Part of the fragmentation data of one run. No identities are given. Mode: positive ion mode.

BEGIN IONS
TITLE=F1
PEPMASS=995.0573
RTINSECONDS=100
255.118 7
269.051 16
368.097 12
389.116 13
431.002 15
498.972 11
539.923 7
575.450 14
588.837 5
638.906 5
642.193 7
656.894 6
692.077 9
703.877 14
735.339 4
774.159 9
774.937 5
783.439 10
806.210 5
807.196 8
817.917 14
839.122 9
845.980 7
891.812 5
922.020 100
923.020 49
924.013 9
925.013 5
926.620 5
929.936 10
933.957 9
993.303 8
END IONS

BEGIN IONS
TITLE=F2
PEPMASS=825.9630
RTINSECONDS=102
203.031 11
216.050 15
241.005 9
280.036 9
295.060 6
315.067 16
354.126 9
374.220 9
404.923 8
415.087 11
418.058 9
464.020 13
472.063 10
481.036 9
489.151 7
490.976 8
492.874 8
495.938 10
505.183 8
529.097 13
545.925 8
574.854 8
579.146 13
580.940 14
582.138 7
614.986 8
672.006 6
702.947 5
706.955 6
710.091 9
718.807 6
736.137 8
754.969 10
771.016 7
822.028 19
825.961 100
END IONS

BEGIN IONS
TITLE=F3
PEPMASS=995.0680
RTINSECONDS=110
239.097 11
309.129 5
345.061 10
359.171 5
395.022 14
447.983 12
542.784 8
560.932 10
571.081 5
584.024 10
611.484 5
629.427 18
656.849 15
662.089 11
684.960 9
704.016 9
712.070 9
714.201 7
735.027 14
738.278 8
745.046 6
783.900 10
788.937 10
789.025 11
802.431 7
807.106 6
809.415 9
865.027 5
903.584 13
908.280 6
920.979 10
921.101 6
922.006 100
922.124 6
923.013 24
968.954 10
END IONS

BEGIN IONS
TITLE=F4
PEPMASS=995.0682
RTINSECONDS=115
275.071 11
293.700 5
403.164 12
523.228 11
530.925 6
551.929 18
666.358 8
666.930 10
672.460 4
675.020 6
676.791 8
676.875 4
677.869 7
681.108 13
705.028 5
711.861 6
720.042 6
721.024 11
731.435 17
767.846 18
815.747 6
821.123 7
827.770 9
905.257 9
921.891 11
922.012 100
923.011 24
924.009 6
END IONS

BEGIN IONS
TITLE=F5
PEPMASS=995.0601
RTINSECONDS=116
338.040 13
358.172 8
473.947 10
538.829 9
541.046 13
555.999 14
598.108 11
608.769 11
626.004 14
626.101 10
640.103 9
650.195 12
652.761 7
686.117 6
706.967 10
712.092 10
712.854 13
750.896 8
773.824 11
780.117 6
818.088 9
837.010 8
846.952 8
858.871 6
881.991 6
918.192 6
922.015 100
923.012 48
923.982 10
986.608 7
END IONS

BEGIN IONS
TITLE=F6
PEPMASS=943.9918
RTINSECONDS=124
337.142 7
402.797 5
445.851 4
451.494 6
495.030 5
523.042 6
530.964 6
537.934 11
545.852 4
549.174 4
557.955 7
562.078 5
575.085 5
581.831 7
598.030 5
607.878 4
611.901 7
640.947 7
653.099 4
683.464 8
689.103 5
704.786 4
704.873 5
710.061 6
756.787 5
777.145 4
785.759 4
793.172 3
793.947 4
798.298 4
838.150 6
866.190 5
880.913 5
889.052 4
904.057 4
943.996 100
END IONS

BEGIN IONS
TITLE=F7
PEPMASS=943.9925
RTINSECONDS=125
245.924 8
307.146 9
365.076 16
369.087 7
444.052 6
480.479 6
487.967 6
492.005 4
512.949 10
562.025 7
576.818 8
620.849 9
622.062 7
647.809 10
648.040 5
657.982 6
666.101 6
683.957 9
720.964 10
721.046 8
743.818 6
745.947 6
746.851 8
752.907 4
779.725 7
786.810 4
796.220 7
852.456 6
868.031 8
880.945 7
901.979 6
943.989 100
END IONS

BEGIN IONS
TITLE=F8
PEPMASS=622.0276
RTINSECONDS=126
269.077 7
276.860 9
313.119 10
319.087 6
345.032 9
360.988 3
365.036 7
373.953 6
377.927 3
380.315 4
406.982 6
426.827 4
441.055 4
452.979 5
455.977 7
472.933 6
479.364 6
480.949 9
484.471 4
492.883 4
508.859 5
540.017 16
558.026 6
559.002 7
571.000 5
578.819 4
584.556 3
602.017 5
622.030 100
END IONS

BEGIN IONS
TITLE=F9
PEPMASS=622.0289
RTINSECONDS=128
242.890 8
248.024 8
251.993 11
274.945 5
283.093 5
322.069 5
324.012 7
331.960 5
340.035 4
349.959 5
351.964 4
360.143 6
369.029 7
373.961 7
375.055 8
391.079 5
393.460 5
399.155 6
414.992 6
421.123 7
429.420 8
430.964 6
433.008 5
440.990 5
453.123 5
459.083 5
477.993 18
490.065 5
497.085 6
499.511 5
519.992 6
536.777 5
539.988 7
540.014 9
601.209 5
622.031 100
END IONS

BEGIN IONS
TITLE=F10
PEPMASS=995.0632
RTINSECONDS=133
222.072 10
263.057 6
312.112 5
476.540 8
488.119 4
504.062 7
560.963 5
573.063 8
580.936 12
653.696 6
658.029 5
659.205 6
669.491 6
672.481 12
680.964 4
686.037 11
692.070 10
700.441 11
709.121 8
725.031 10
733.990 6
784.878 5
796.792 6
811.946 6
821.328 12
833.893 5
853.962 6
896.138 5
897.842 4
922.014 100
922.610 6
923.016 17
924.000 17
940.073 5
949.217 5
956.109 9
END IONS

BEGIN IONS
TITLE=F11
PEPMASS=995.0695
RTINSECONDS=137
313.017 11
350.091 11
358.995 18
428.067 10
519.252 11
576.982 13
578.200 9
580.908 14
581.969 12
617.410 14
626.094 11
649.134 12
658.839 12
670.962 13
682.072 17
685.479 11
688.879 17
697.282 16
706.434 16
712.194 9
716.537 12
717.469 20
735.451 12
747.993 9
765.974 13
777.035 10
825.205 9
826.955 12
831.869 9
886.307 12
888.612 10
914.149 10
921.999 100
923.024 32
947.450 12
981.192 9
END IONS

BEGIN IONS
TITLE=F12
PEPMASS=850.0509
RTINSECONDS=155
219.034 6
252.121 8
279.043 6
301.071 7
369.081 5
381.061 5
426.980 5
457.083 5
484.113 6
503.207 5
503.255 6
505.109 5
508.964 8
510.998 6
540.017 8
550.586 5
554.800 5
564.471 7
575.468 8
586.038 5
602.139 5
644.993 8
648.130 6
672.935 8
686.138 6
695.190 7
739.989 6
744.228 5
792.969 5
798.053 6
807.095 6
808.000 100
809.003 17
809.999 9
815.126 6
817.249 5
END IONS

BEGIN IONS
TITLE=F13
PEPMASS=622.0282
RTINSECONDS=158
203.078 6
217.046 7
233.076 7
245.928 8
247.932 7
253.047 6
277.041 7
284.017 8
296.076 6
303.063 7
324.167 6
341.158 10
349.959 6
350.046 6
353.057 7
396.075 9
403.182 6
415.974 8
418.004 8
437.007 10
440.870 5
443.111 6
463.117 9
464.973 5
467.336 6
475.974 6
485.970 5
488.153 8
508.074 6
539.853 10
539.991 10
540.012 11
564.035 7
618.302 7
619.264 5
622.022 100
END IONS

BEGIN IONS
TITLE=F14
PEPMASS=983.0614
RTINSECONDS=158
277.053 16
315.157 11
377.146 15
399.023 15
430.081 14
433.039 11
434.104 15
445.039 17
454.032 13
549.145 10
560.096 11
568.013 16
604.007 16
620.554 18
625.980 13
637.556 19
671.058 11
671.910 13
673.235 11
678.226 12
687.722 26
693.467 12
736.250 11
739.021 14
770.596 15
780.442 13
796.360 19
806.968 11
822.231 18
916.120 15
922.006 100
922.137 12
923.000 54
924.007 19
969.136 19
979.985 22
END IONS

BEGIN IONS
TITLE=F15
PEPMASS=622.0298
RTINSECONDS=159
213.997 10
222.038 14
241.142 11
271.937 17
279.100 10
288.002 10
293.017 12
325.080 10
325.179 10
335.061 15
341.102 19
341.167 32
343.176 13
344.922 11
344.983 14
345.029 14
345.236 11
346.080 13
350.854 8
351.961 9
411.093 8
413.974 12
423.066 9
440.900 14
448.046 13
452.982 10
455.965 9
494.132 9
498.142 14
519.372 16
533.138 10
540.005 24
558.017 21
564.070 9
603.044 23
622.026 100
END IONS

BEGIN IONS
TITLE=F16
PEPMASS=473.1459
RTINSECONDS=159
173.132 7
187.023 6
195.097 9
204.113 8
219.024 13
221.094 7
232.017 10
257.114 9
259.093 9
270.004 11
286.069 4
296.111 8
301.073 100
302.075 13
303.088 8
310.107 14
317.852 12
318.049 8
328.887 6
330.070 4
330.947 11
331.019 7
338.418 8
340.089 6
361.068 6
364.130 10
371.055 7
383.100 7
383.179 11
408.007 12
410.120 9
412.122 5
412.991 5
438.212 7
442.121 8
449.061 7
END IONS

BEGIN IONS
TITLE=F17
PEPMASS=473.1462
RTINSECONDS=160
195.063 15
218.986 17
223.016 13
231.042 14
244.069 18
250.084 9
251.051 9
275.064 11
291.188 14
293.050 10
299.025 18
301.071 100
302.075 9
302.110 13
303.022 9
303.064 11
307.099 15
312.965 12
322.084 17
329.072 9
348.041 9
348.146 11
362.083 10
364.031 19
375.104 9
383.097 9
394.956 6
403.012 8
445.093 6
471.181 10
471.231 17
END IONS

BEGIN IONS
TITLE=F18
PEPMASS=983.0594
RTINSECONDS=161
205.070 7
213.122 8
267.114 7
277.034 6
277.115 8
279.095 7
331.177 6
409.175 7
427.031 7
553.145 9
600.256 6
603.089 7
606.991 6
627.111 6
630.884 6
660.083 7
664.036 7
665.035 6
711.013 7
720.963 6
725.158 8
729.457 6
734.018 12
737.099 7
755.015 6
758.249 6
762.077 6
774.133 6
789.522 10
818.164 7
843.016 6
887.121 6
892.850 7
915.061 8
922.006 100
923.004 23
END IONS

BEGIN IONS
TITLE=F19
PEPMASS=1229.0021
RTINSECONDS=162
195.062 8
277.068 11
301.093 12
323.101 14
324.147 9
492.104 12
534.048 8
569.130 10
572.118 8
608.099 8
633.290 8
661.055 8
676.172 13
682.042 9
696.966 10
697.576 10
736.902 12
737.904 16
747.156 9
811.094 10
822.526 8
834.543 8
838.115 9
857.382 10
892.210 8
895.981 9
912.419 9
933.010 8
954.564 10
965.548 9
996.026 8
1018.048 8
1029.613 10
1095.001 8
1185.802 12
1228.999 100
END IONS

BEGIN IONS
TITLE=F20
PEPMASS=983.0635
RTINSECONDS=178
221.078 11
359.962 10
372.109 9
381.129 8
388.060 8
400.163 8
419.106 8
427.051 17
437.168 8
456.143 12
520.970 10
525.105 9
542.160 10
574.622 17
583.164 9
600.471 8
603.633 11
610.538 9
627.225 8
633.039 13
637.268 10
647.973 8
650.571 13
679.383 8
683.556 14
703.166 9
712.117 8
722.084 9
724.207 9
738.646 12
767.243 9
798.875 8
915.230 8
922.008 100
923.027 23
963.142 8
END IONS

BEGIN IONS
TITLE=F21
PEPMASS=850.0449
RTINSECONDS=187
196.103 6
291.078 7
338.066 7
349.223 5
353.157 5
387.208 10
399.098 7
402.113 5
415.050 6
419.050 6
430.136 5
468.005 6
483.985 6
492.093 5
503.156 5
509.578 5
519.587 8
532.883 6
537.144 5
588.182 6
597.202 6
609.776 6
623.162 6
625.081 6
629.114 6
632.280 5
636.230 5
663.072 7
687.692 7
705.139 6
769.127 7
773.333 7
807.882 7
808.000 100
808.069 11
809.006 23
END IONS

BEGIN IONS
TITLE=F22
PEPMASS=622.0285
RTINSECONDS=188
182.060 8
209.048 8
221.090 10
223.056 7
225.996 10
232.096 7
247.019 8
271.129 8
273.025 8
275.067 7
280.084 8
297.192 9
300.087 8
349.083 7
358.037 8
364.206 7
370.061 10
371.089 7
373.096 10
382.019 10
384.120 9
393.031 9
410.095 9
415.990 9
418.058 12
419.142 8
441.124 8
463.056 7
477.993 7
481.091 7
486.745 9
495.207 10
523.136 9
558.025 9
620.285 8
622.025 100
END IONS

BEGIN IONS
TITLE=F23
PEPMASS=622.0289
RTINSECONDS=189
177.089 8
182.099 6
199.073 6
272.052 6
277.087 7
283.166 4
295.011 4
300.169 7
302.051 5
303.022 32
304.023 7
305.016 6
322.174 7
330.175 8
340.129 6
353.953 6
363.172 6
365.993 5
369.020 6
370.162 5
399.030 5
413.970 5
414.093 6
415.136 4
425.029 4
453.959 4
458.096 6
468.301 5
472.187 4
475.069 10
475.982 10
477.991 6
540.011 14
604.136 4
619.373 8
622.028 100
END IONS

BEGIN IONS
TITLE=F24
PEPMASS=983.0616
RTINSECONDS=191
211.990 8
252.182 8
278.079 7
299.984 7
330.027 7
351.116 7
379.115 7
379.141 12
390.108 7
398.139 9
464.070 12
497.165 9
553.283 7
562.103 8
563.584 10
577.136 8
590.553 8
607.205 7
609.077 7
611.123 6
612.276 10
644.145 8
657.112 9
657.222 7
660.976 10
681.133 8
695.985 9
724.901 10
753.963 7
758.877 7
814.066 7
907.347 6
922.009 100
922.167 13
923.015 21
923.161 6
END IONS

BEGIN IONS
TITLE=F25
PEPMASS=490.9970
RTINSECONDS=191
195.127 17
196.064 18
197.121 15
197.161 14
281.155 15
283.080 21
283.110 17
284.053 16
289.042 16
293.143 23
303.013 75
304.021 30
308.184 16
315.086 29
331.087 15
345.134 16
346.057 14
357.961 18
358.959 35
362.967 18
367.140 15
376.980 29
385.143 15
387.117 19
394.994 100
395.996 23
411.130 15
413.006 14
419.201 14
422.991 17
436.969 16
438.307 19
450.060 16
462.181 15
472.345 18
473.107 14
END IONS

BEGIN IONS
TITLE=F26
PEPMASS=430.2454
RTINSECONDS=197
181.064 7
188.107 10
189.130 9
202.066 8
207.060 10
213.100 10
216.122 100
219.071 8
221.070 11
224.062 10
235.082 7
247.081 13
252.136 12
253.112 7
256.083 8
270.099 10
278.192 8
279.093 9
280.038 10
293.062 12
297.117 14
307.198 7
308.949 8
310.111 9
313.098 7
330.117 7
332.135 8
336.010 12
341.117 9
344.250 11
350.865 9
357.090 7
365.036 15
376.997 7
381.164 9
385.216 7
END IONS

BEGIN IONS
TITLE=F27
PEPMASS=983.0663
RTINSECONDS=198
232.128 17
293.134 8
305.111 11
311.202 10
423.121 11
446.154 12
471.030 14
490.135 10
548.149 14
573.947 10
575.560 14
579.473 13
588.468 10
592.908 10
619.190 8
665.653 10
670.149 10
673.228 8
681.119 9
726.602 8
742.194 11
746.948 11
767.136 10
793.048 8
800.041 14
827.992 12
832.289 9
834.193 11
860.164 10
864.175 8
871.105 9
879.844 10
889.287 9
922.007 100
923.018 25
981.323 14
END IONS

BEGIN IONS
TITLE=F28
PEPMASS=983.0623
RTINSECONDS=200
199.103 10
217.162 8
244.132 17
277.033 10
289.032 9
317.194 8
359.088 11
408.230 8
412.218 9
434.990 8
445.080 16
477.033 8
489.201 10
525.469 11
547.133 8
561.325 11
565.280 9
568.036 9
573.298 8
583.591 10
626.172 9
626.301 10
628.157 14
687.026 11
701.290 8
715.928 11
727.203 8
739.025 8
759.174 10
785.205 10
805.091 12
806.243 8
832.228 8
837.265 9
922.012 100
923.020 24
END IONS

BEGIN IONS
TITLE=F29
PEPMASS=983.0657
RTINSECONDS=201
264.080 8
328.190 9
417.052 10
429.130 8
431.134 8
445.152 8
473.130 8
485.090 10
490.203 14
503.319 9
520.125 11
543.181 9
553.627 9
569.060 16
635.241 9
651.029 9
653.646 8
671.605 9
685.956 10
699.111 8
704.248 10
711.197 8
738.154 8
760.168 9
770.302 11
775.636 9
816.938 12
850.766 10
851.230 8
922.007 100
923.006 28
923.519 9
933.747 11
936.005 8
940.279 10
950.284 10
END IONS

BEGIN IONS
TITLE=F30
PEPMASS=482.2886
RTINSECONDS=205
184.081 17
189.106 12
199.183 16
216.085 20
225.047 20
226.075 18
235.064 14
248.142 12
254.082 16
265.121 16
275.068 16
289.051 21
300.993 18
311.204 17
312.244 15
337.058 20
355.087 23
367.064 15
378.053 14
381.187 25
386.891 15
406.019 17
409.185 21
412.199 19
418.034 12
418.277 14
421.182 15
432.948 12
436.247 14
439.215 13
443.087 13
445.072 13
451.070 14
467.159 13
480.376 15
482.288 100
END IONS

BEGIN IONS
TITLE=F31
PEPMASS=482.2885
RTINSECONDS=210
183.064 23
191.143 17
197.046 16
200.099 17
207.036 14
211.028 16
211.142 13
212.119 12
233.118 15
253.200 13
258.109 12
279.118 17
280.035 13
280.092 18
287.024 21
302.003 12
307.200 15
309.150 16
318.067 21
323.154 23
359.133 13
361.103 22
383.178 14
397.020 13
400.964 18
404.126 12
407.010 16
420.063 13
427.046 13
452.257 12
453.004 39
465.291 14
479.997 15
480.266 21
480.317 23
482.289 100
END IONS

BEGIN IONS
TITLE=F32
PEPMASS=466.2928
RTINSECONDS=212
187.032 8
199.111 11
205.130 6
210.038 6
215.040 6
215.141 7
217.090 7
223.173 11
234.116 10
235.111 6
248.027 10
268.134 7
273.101 8
275.046 7
275.178 6
276.096 6
277.156 7
285.135 6
293.111 6
299.160 6
305.065 12
309.182 6
321.093 6
341.081 6
344.801 6
353.160 7
355.052 9
361.810 6
367.080 11
384.133 9
389.270 6
408.208 7
450.258 7
450.307 7
463.223 6
466.293 100
END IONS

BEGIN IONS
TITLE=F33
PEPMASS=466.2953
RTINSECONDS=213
207.032 13
213.092 8
231.078 14
235.145 14
270.076 8
273.017 9
278.109 16
282.003 10
286.999 12
310.231 9
313.201 10
317.030 12
321.225 9
323.235 13
325.066 11
327.185 9
331.141 8
339.027 10
339.053 9
341.176 10
344.015 13
352.054 15
363.094 11
375.236 13
377.099 14
378.264 8
390.176 9
395.165 11
404.081 8
429.176 10
447.097 10
448.294 11
450.302 8
464.278 27
464.348 13
466.297 100
END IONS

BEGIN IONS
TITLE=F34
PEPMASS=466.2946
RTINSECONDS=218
190.120 2
199.007 3
203.090 2
207.026 3
231.082 2
243.119 2
243.169 2
244.992 2
247.039 3
267.080 3
267.174 3
270.110 3
277.112 2
281.152 3
283.078 3
302.143 2
304.208 3
305.094 3
308.073 3
330.054 3
332.214 3
337.017 3
341.225 2
353.012 2
353.219 4
369.177 2
375.142 3
382.154 2
389.200 2
392.102 2
427.215 2
441.176 3
463.223 3
463.371 2
463.456 3
466.294 100
END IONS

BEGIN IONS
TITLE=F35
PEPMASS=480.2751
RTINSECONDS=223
175.028 11
175.084 15
187.149 11
189.014 16
192.929 18
203.047 11
204.147 13
229.071 10
230.066 15
230.157 11
239.087 19
248.139 11
257.107 16
261.029 11
271.113 14
276.182 13
281.111 12
287.058 13
295.115 13
300.166 10
303.168 11
320.987 16
333.081 18
336.993 34
354.134 13
363.061 11
373.233 12
381.149 11
385.104 10
405.219 14
411.270 12
431.278 14
475.250 12
477.247 13
478.262 15
480.278 100
END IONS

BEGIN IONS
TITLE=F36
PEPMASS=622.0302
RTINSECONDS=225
195.060 23
224.051 16
243.075 18
244.129 16
250.067 15
259.080 18
269.163 19
280.096 15
282.054 16
300.089 17
311.080 16
311.160 17
331.941 15
333.172 15
336.054 18
338.064 21
356.091 16
367.164 20
374.014 18
387.099 17
406.036 15
409.190 16
425.018 16
460.062 21
475.996 23
477.992 20
490.202 18
497.135 16
538.355 16
539.256 20
540.003 32
544.175 18
558.034 20
601.185 18
620.346 16
622.029 100
END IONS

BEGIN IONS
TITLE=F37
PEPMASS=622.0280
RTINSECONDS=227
200.138 7
231.033 7
273.078 8
293.146 7
297.056 7
313.098 9
330.151 10
373.092 7
381.108 8
386.125 8
397.001 8
405.665 11
413.073 9
425.157 10
445.148 9
458.159 10
460.166 7
461.214 7
471.032 7
476.002 10
481.689 8
489.120 7
513.404 7
539.208 7
540.011 15
546.243 9
547.621 12
557.169 7
560.017 7
562.156 7
567.275 11
569.756 10
589.374 9
605.415 9
620.315 8
622.032 100
END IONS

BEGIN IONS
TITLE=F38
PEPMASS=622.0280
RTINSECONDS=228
215.051 12
218.011 15
222.998 17
232.129 11
239.147 20
242.047 13
270.003 10
275.005 12
276.114 11
295.194 12
313.027 12
324.063 10
330.015 13
341.100 11
370.171 12
374.126 16
380.072 12
393.966 14
411.097 12
423.044 12
425.163 12
432.020 10
441.138 13
463.100 14
475.112 13
504.314 12
507.104 18
511.285 17
524.312 10
537.173 14
540.005 32
545.316 14
550.315 15
584.066 14
619.365 13
622.023 100
END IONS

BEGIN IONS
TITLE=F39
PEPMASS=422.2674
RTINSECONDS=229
177.055 11
177.095 14
178.096 10
179.068 9
183.122 11
191.109 10
197.137 16
200.095 13
203.065 9
216.057 9
223.097 13
236.116 11
244.924 9
247.141 13
247.203 13
250.076 18
257.203 10
277.211 11
281.157 11
283.105 10
289.099 10
292.131 12
294.061 9
295.198 11
295.994 14
299.095 9
313.058 13
333.135 10
342.066 16
342.096 10
364.186 10
369.240 14
384.974 9
390.236 9
407.178 10
422.268 100
END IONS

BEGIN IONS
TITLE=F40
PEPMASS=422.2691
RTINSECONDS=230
173.099 7
185.041 5
197.071 8
199.153 10
203.129 7
208.063 5
208.979 9
213.125 5
219.166 7
233.118 6
245.017 6
259.097 5
264.054 6
281.014 7
285.078 9
285.998 8
286.104 6
288.116 7
296.154 8
297.182 6
301.051 5
305.118 6
307.213 5
311.071 5
312.119 5
323.126 5
330.074 6
341.239 6
342.216 8
343.103 5
350.116 9
359.056 5
373.078 4
405.199 6
414.223 5
422.267 100
END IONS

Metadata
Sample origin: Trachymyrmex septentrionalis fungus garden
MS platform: maXis
Method: C18 reversed phase, ESI, maXis Q-TOF
Extract: dichloromethane/methanol
Material: fungus garden
Study: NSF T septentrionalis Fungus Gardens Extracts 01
